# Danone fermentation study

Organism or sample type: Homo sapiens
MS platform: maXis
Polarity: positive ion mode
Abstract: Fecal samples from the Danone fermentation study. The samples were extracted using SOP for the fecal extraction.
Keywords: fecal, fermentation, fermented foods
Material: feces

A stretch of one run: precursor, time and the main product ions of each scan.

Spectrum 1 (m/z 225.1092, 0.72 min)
w (up to 5%) at m/z 147.0355; 152.9562; 155.9886; 157.0172; 157.0876; 159.9631; 161.1189; 166.1008; 167.0420; 195.9629; 205.0136; 213.0591; 221.0221.
m (5 to 25%) at m/z 90.0526; 111.0806; 139.0223; 140.9960; 147.9801; 149.0577; 154.0684; 168.0451; 185.0330; 200.9716; 203.0353; 210.0705.
vs (over 60%) at m/z 225.1080.

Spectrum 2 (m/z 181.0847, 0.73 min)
w (up to 5%) at m/z 123.0425.
m (5 to 25%) at m/z 86.0947; 97.9679; 99.0415; 113.9653; 116.9783; 129.9775; 131.9731; 134.0629; 141.9597; 147.1202; 157.9694; 159.9679; 163.0388; 165.0909; 167.0526.
vs (over 60%) at m/z 181.0841.

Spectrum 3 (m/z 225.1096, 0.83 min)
m (5 to 25%) at m/z 118.8725; 119.0014; 136.0464; 138.9658; 152.0704; 163.0298; 164.0685; 167.1240; 174.0905; 180.0677; 180.0987; 180.1778; 181.0684; 202.9816; 215.0396.
vs (over 60%) at m/z 225.1126.

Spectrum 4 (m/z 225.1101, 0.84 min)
w (up to 5%) at m/z 119.0859; 141.0548; 145.0905; 147.0795; 154.9085; 160.1115; 164.0801; 167.0808; 176.0076; 180.0997; 184.0602; 198.0793; 206.0876; 207.0939; 208.0943; 209.1556; 213.0864; 217.0710; 221.0041.
m (5 to 25%) at m/z 77.0049; 97.0627; 107.0469; 111.0462; 119.9215; 135.1054; 152.0416; 159.9679; 175.7831; 178.0958; 192.0610.
vs (over 60%) at m/z 225.1084.

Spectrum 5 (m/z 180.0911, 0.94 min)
w (up to 5%) at m/z 81.0348; 100.0315; 107.0812; 109.0606; 119.0416; 124.0523; 131.9433; 135.0610; 135.0786; 138.0275; 139.0098; 143.1047; 151.0700; 153.0703; 155.0361; 155.9720; 158.0652; 159.0639; 163.0264; 164.0752; 164.1046; 173.0415.
m (5 to 25%) at m/z 118.0467; 125.0952; 127.0543; 144.0607; 162.0820; 163.1199.
vs (over 60%) at m/z 171.0853; 180.0917.

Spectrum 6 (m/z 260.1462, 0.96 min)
w (up to 5%) at m/z 127.0536; 133.0180; 144.0649; 144.1114; 145.0672; 151.0544; 155.0392; 159.0719; 171.2233; 173.0437; 182.0887; 183.0990; 200.0687; 233.0416; 235.0828; 245.0053.
m (5 to 25%) at m/z 125.0940; 143.1087; 162.0819; 172.0883; 181.0932; 199.0650; 217.0740; 243.0315.
s (25 to 60%) at m/z 171.0862.
vs (over 60%) at m/z 180.0914.

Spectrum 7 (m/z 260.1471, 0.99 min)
w (up to 5%) at m/z 107.0869; 122.8996; 126.0467; 130.0491; 142.0632; 150.0517; 153.9940; 155.0374; 161.0252; 162.0633; 162.0859; 175.0901; 179.0203; 181.0575; 182.7879; 183.1004; 197.0433; 200.9927; 214.0508; 216.9416; 229.0108; 231.0161.
m (5 to 25%) at m/z 125.0941; 143.0808; 144.0613; 152.0625; 179.0835; 187.9754; 199.0618; 218.0774; 235.0841; 243.0374.
s (25 to 60%) at m/z 143.1063; 171.0852; 217.0734.
vs (over 60%) at m/z 180.0902.

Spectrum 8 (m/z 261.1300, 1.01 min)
w (up to 5%) at m/z 163.0048; 176.0078; 181.0569; 211.9962; 216.1804; 233.0440.
m (5 to 25%) at m/z 85.0681; 107.0820; 109.0427; 125.0948; 127.1143; 140.0869; 143.0697; 144.9951; 151.1106; 152.1113; 170.9072; 178.0294; 179.9972; 181.0963; 196.0973; 199.0670; 201.9607; 217.0729; 227.1728; 235.0901; 236.9728; 243.0357; 245.0972; 249.0393; 249.9321.
s (25 to 60%) at m/z 143.1068; 171.0854.
vs (over 60%) at m/z 180.0887; 261.1286.

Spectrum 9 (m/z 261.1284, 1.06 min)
w (up to 5%) at m/z 86.0964; 105.0429; 107.0690; 126.0975; 132.1008; 136.0665; 197.0968; 199.0636; 207.1359; 215.0607; 228.2866; 229.1456; 239.9984.
m (5 to 25%) at m/z 86.0603; 125.0640; 125.0928; 130.9989; 143.1053; 171.0871; 212.9671; 215.1385; 227.1216; 231.9751; 236.0926; 238.0581; 238.9212; 243.1890; 245.0871.
vs (over 60%) at m/z 261.1296.

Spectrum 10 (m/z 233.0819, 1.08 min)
w (up to 5%) at m/z 146.9942; 203.0824.
m (5 to 25%) at m/z 76.0741; 105.0333; 127.0302; 139.0786; 149.0888; 161.0550; 186.1116; 191.0197; 197.0131; 203.0423; 205.0233; 209.0621; 215.0266; 226.8705.
vs (over 60%) at m/z 233.0788.

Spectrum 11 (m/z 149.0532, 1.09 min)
w (up to 5%) at m/z 102.0157; 123.0859; 130.0091; 140.0707.
m (5 to 25%) at m/z 110.0061; 124.0242; 134.0441; 140.9438; 143.0003; 146.9713.
vs (over 60%) at m/z 105.0335.

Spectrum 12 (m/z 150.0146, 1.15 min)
m (5 to 25%) at m/z 88.9786; 95.0498; 97.9885; 105.0099; 106.0197; 108.0249; 113.0267; 118.0444; 125.0066; 125.1501; 126.0947; 128.0169; 132.0021; 132.0566; 144.9779.
vs (over 60%) at m/z 105.0335.
